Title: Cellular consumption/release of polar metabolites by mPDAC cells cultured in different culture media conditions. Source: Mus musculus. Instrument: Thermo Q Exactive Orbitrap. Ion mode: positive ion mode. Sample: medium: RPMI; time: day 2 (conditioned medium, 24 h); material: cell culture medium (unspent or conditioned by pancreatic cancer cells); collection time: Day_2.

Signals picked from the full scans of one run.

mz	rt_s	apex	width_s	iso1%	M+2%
411.080	604	1.7e5	6	-	-
255.203	604	1.4e5	6	-	-
85.221	604	1.2e5	6	-	-
166.098	605	3.4e5	121	-	-
159.057	605	2.6e5	11	-	-
164.121	605	2.6e5	14	-	-
191.111	605	2.3e5	72	-	-
143.082	605	1.8e5	34	-	-
553.895	605	1.8e5	7	-	-
137.083	605	1.7e5	40	-	-
159.480	605	1.3e5	15	-	-
170.129	605	1.1e5	15	-	-
130.098	605	1.0e5	17	-	-
121.901	605	8.6e4	10	-	-
179.084	606	3.0e5	8	-	-
196.092	606	2.5e5	10	-	-
95.061	606	2.1e5	74	-	-
214.017	606	1.7e5	10	-	-
233.125	606	1.4e5	11	-	-
190.072	606	1.3e5	8	-	-
192.035	606	1.2e5	10	-	-
188.480	606	1.2e5	8	-	-
201.124	606	1.1e5	10	-	-
138.031	606	1.1e5	13	-	-
322.991	606	1.0e5	7	-	-
219.077	608	6.1e5	10	-	-
105.074	608	4.4e5	31	-	-
172.990	608	4.3e5	19	-	-
186.107	608	3.8e5	13	-	-
177.025	608	3.2e5	12	-	-
168.097	608	2.4e5	15	-	-
164.067	608	2.1e5	69	-	-
165.114	608	1.9e5	143	-	-
199.108	608	1.8e5	51	-	-
336.327	608	1.2e5	18	-	-
115.974	608	8.9e4	8	-	-
142.098	609	1.1e5	10	-	-
163.094	609	1.1e5	13	-	-
342.140	609	1.1e5	20	-	-
212.106	609	1.1e5	8	-	-
222.113	609	1.1e5	12	-	-
339.346	610	4.4e5	109	-	-
91.058	610	2.9e5	12	-	-
206.228	610	1.1e5	7	-	-
147.098	610	1.1e5	13	-	-
85.200	610	8.3e4	10	-	-
90.074	611	3.6e5	12	-	-
107.081	611	2.7e5	11	-	-
128.954	611	1.6e5	8	-	-
150.113	611	1.6e5	105	-	-
210.098	611	1.4e5	12	-	-
244.119	611	6.0e4	8	-	-
227.125	612	5.4e5	19	-	-
144.066	612	3.0e5	20	-	-
248.135	612	2.6e5	17	-	-
87.044	612	2.4e5	11	-	-
299.136	612	1.7e5	20	-	-
191.041	612	1.4e5	17	-	-
365.106	612	9.8e4	11	-	-
180.045	612	7.5e4	14	-	-
130.046	614	3.9e5	17	-	-
261.122	614	2.5e5	14	-	-
110.072	614	2.2e5	25	-	-
244.080	614	2.1e5	14	-	-
286.153	614	1.8e5	19	-	-
152.032	614	1.5e5	14	-	-
175.120	614	1.5e5	13	-	-
108.056	614	1.1e5	12	-	-
250.051	614	1.1e5	8	-	-
272.118	614	8.0e4	6	-	-
168.123	614	7.8e4	6	-	-
259.191	614	7.3e4	8	-	-
132.084	614	6.2e4	7	-	-
157.074	615	2.3e5	23	-	-
156.084	615	1.8e5	13	-	-
125.071	616	3.2e5	120	-	-
153.024	616	2.6e5	10	-	-
150.014	616	2.2e5	7	-	-
337.172	616	1.7e5	14	-	-
204.112	616	1.4e5	11	-	-
175.108	616	1.3e5	14	-	-
217.119	616	7.8e4	10	-	-
279.160	616	7.3e4	13	-	-
250.988	616	6.9e4	10	-	-
318.125	617	4.7e5	14	-	-
210.138	617	3.4e5	12	-	-
209.134	617	1.6e5	13	-	-
314.135	617	1.4e5	8	-	-
244.191	617	1.4e5	27	-	-
235.081	617	8.6e4	7	-	-
385.004	617	6.6e4	15	-	-
221.080	618	4.6e5	11	-	-
247.141	618	2.3e5	17	-	-
91.050	618	2.2e5	11	-	-
88.040	618	1.3e5	13	-	-
340.107	618	1.1e5	8	-	-
347.261	618	9.6e4	6	-	-
117.451	618	5.7e4	6	-	-
151.090	620	4.5e5	13	-	-
175.072	620	2.7e5	12	-	-
282.170	620	1.7e5	18	-	-
80.051	620	1.1e5	8	-	-
89.071	620	8.8e4	17	-	-
292.153	621	3.3e5	14	-	-
77.043	621	2.1e5	11	-	-
98.072	621	1.2e5	25	-	-
79.043	621	1.1e5	7	-	-
340.658	621	8.7e4	7	-	-
115.993	621	8.7e4	7	-	-
111.064	621	7.9e4	8	-	-
117.066	622	2.1e5	13	-	-
317.146	622	1.7e5	23	-	-
255.187	622	1.6e5	11	-	-
159.545	622	1.6e5	7	-	-
188.463	622	1.2e5	5	-	-
243.062	622	1.2e5	13	-	-
149.024	622	1.0e5	18	-	-
74.226	622	8.8e4	5	-	-
205.905	622	8.2e4	9	-	-
115.987	622	7.6e4	12	-	-
79.115	622	6.6e4	8	-	-
153.058	623	4.2e5	6	-	-
153.089	623	3.8e5	15	-	-
118.061	623	3.2e5	13	-	-
238.135	623	2.4e5	19	-	-
158.081	623	2.0e5	34	-	-
315.159	623	2.0e5	18	-	-
865.306	623	1.7e5	17	-	-
159.482	623	1.6e5	20	-	-
155.107	623	1.5e5	6	-	-
320.148	623	1.4e5	7	-	-
159.601	623	1.3e5	7	-	-
152.034	623	1.1e5	7	-	-
92.071	623	8.2e4	15	-	-
89.217	623	8.0e4	17	-	-
262.051	624	5.1e5	9	-	-
159.540	624	3.8e5	20	-	-
192.025	624	3.6e5	12	-	-
74.060	624	2.2e5	55	-	-
242.078	624	1.8e5	8	-	-
257.150	624	1.7e5	52	-	-
256.782	624	1.4e5	21	-	-
177.078	624	1.4e5	12	-	-
294.448	624	1.4e5	18	-	-
350.415	624	1.4e5	27	-	-
104.427	624	1.1e5	18	-	-
158.354	624	1.1e5	12	-	-
395.816	624	1.0e5	27	-	-
99.431	624	1.0e5	26	-	-
90.042	624	9.9e4	11	-	-
88.810	624	9.8e4	14	-	-
85.261	624	9.5e4	12	-	-
312.402	624	9.4e4	23	-	-
90.458	624	8.4e4	24	-	-
109.254	624	8.1e4	19	-	-
151.071	625	3.2e5	14	-	-
185.093	625	2.4e5	66	-	-
131.034	625	2.3e5	12	-	-
391.285	625	2.0e5	37	-	-
170.043	625	2.0e5	15	-	-
335.074	625	2.0e5	5	-	-
366.077	625	1.9e5	11	-	-
753.789	625	1.9e5	15	-	-
175.090	625	1.8e5	18	-	-
221.040	625	1.7e5	14	-	-
108.151	625	1.3e5	12	-	-
136.064	625	1.3e5	8	-	-
85.199	625	1.2e5	5	-	-
301.953	625	1.1e5	9	-	-
222.113	625	9.6e4	8	-	-
107.608	625	9.4e4	24	-	-
86.032	625	9.2e4	20	-	-
117.451	625	8.6e4	11	-	-
72.699	625	8.4e4	11	-	-
84.881	625	7.4e4	12	-	-
102.055	627	6.2e5	12	-	-
149.058	627	4.1e5	11	-	-
359.149	627	4.1e5	11	-	-
184.128	627	3.3e5	12	-	-
349.112	627	3.3e5	7	-	-
212.106	627	2.7e5	21	-	-
154.081	627	2.4e5	8	-	-
344.095	627	2.3e5	9	-	-
136.051	627	2.2e5	14	-	-
167.101	627	2.1e5	12	-	-
523.468	627	2.1e5	17	-	-
415.212	627	2.0e5	109	-	-
103.087	627	2.0e5	24	-	-
138.026	627	1.7e5	7	-	-
305.148	627	1.7e5	12	-	-
195.088	627	1.7e5	28	-	-
188.478	627	1.5e5	8	-	-
74.214	627	1.4e5	6	-	-
113.241	627	1.2e5	12	-	-
98.784	627	1.1e5	7	-	-
193.571	627	1.1e5	6	-	-
98.813	627	1.0e5	5	-	-
121.251	627	1.0e5	8	-	-
96.145	627	9.6e4	26	-	-
102.889	627	9.6e4	14	-	-
